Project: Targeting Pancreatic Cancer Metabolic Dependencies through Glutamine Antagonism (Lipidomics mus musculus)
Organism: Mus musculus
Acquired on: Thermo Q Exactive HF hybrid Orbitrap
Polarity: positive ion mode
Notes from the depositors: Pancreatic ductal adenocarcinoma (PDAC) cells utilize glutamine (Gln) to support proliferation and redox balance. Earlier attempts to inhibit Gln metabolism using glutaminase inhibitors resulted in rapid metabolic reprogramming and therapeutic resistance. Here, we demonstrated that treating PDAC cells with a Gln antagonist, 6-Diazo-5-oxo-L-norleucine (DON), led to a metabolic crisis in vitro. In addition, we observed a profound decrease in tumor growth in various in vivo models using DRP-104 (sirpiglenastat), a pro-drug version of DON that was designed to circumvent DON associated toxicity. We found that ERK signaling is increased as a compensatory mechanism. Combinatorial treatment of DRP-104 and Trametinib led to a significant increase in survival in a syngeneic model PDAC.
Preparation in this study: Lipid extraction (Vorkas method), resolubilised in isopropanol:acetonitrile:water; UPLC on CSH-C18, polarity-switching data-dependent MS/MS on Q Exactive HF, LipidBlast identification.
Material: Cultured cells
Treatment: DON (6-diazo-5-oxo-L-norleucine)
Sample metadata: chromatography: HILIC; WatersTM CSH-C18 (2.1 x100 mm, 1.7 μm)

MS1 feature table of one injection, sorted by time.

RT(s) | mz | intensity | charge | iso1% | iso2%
1147 | 395.2541 | 6.2e4 | - | - | -
1147 | 375.2491 | 6.2e4 | - | - | -
1147 | 351.2281 | 6.2e4 | - | - | -
1147 | 382.2589 | 6.2e4 | - | - | -
1147 | 373.3060 | 6.2e4 | - | - | -
1147 | 414.2853 | 6.1e4 | - | - | -
1147 | 370.2337 | 6.1e4 | - | - | -
1147 | 384.2747 | 6.1e4 | - | - | -
1147 | 454.3277 | 6.0e4 | - | - | -
1147 | 457.3275 | 6.0e4 | - | - | -
1147 | 426.2964 | 6.0e4 | - | - | -
1147 | 373.2334 | 5.9e4 | - | - | -
1147 | 358.2225 | 5.9e4 | - | - | -
1147 | 388.3057 | 5.9e4 | - | - | -
1147 | 361.2332 | 5.9e4 | - | - | -
1147 | 425.3012 | 5.8e4 | - | - | -
1147 | 405.2959 | 5.8e4 | - | - | -
1147 | 377.3010 | 5.8e4 | - | - | -
1147 | 372.2384 | 5.8e4 | - | - | -
1147 | 415.3169 | 5.8e4 | - | - | -
1147 | 397.3059 | 5.8e4 | - | - | -
1147 | 441.2963 | 5.7e4 | - | - | -
1147 | 378.2851 | 5.7e4 | - | - | -
1147 | 459.3430 | 5.7e4 | - | - | -
1147 | 456.3069 | 5.7e4 | - | - | -
1147 | 424.2807 | 5.7e4 | - | - | -
1147 | 366.2752 | 5.6e4 | - | - | -
1147 | 428.2759 | 5.6e4 | - | - | -
1147 | 363.2488 | 5.6e4 | - | - | -
1147 | 365.2435 | 5.5e4 | - | - | -
1147 | 395.2904 | 5.5e4 | - | - | -
1147 | 402.2852 | 5.5e4 | - | - | -
1147 | 368.2906 | 5.5e4 | - | - | -
1147 | 455.3118 | 5.4e4 | - | - | -
1147 | 360.2857 | 5.4e4 | - | - | -
1147 | 439.3170 | 5.4e4 | - | - | -
1147 | 469.3275 | 5.3e4 | - | - | -
1147 | 470.3228 | 5.3e4 | - | - | -
1147 | 404.3009 | 5.2e4 | - | - | -
1147 | 376.2806 | 5.1e4 | - | - | -
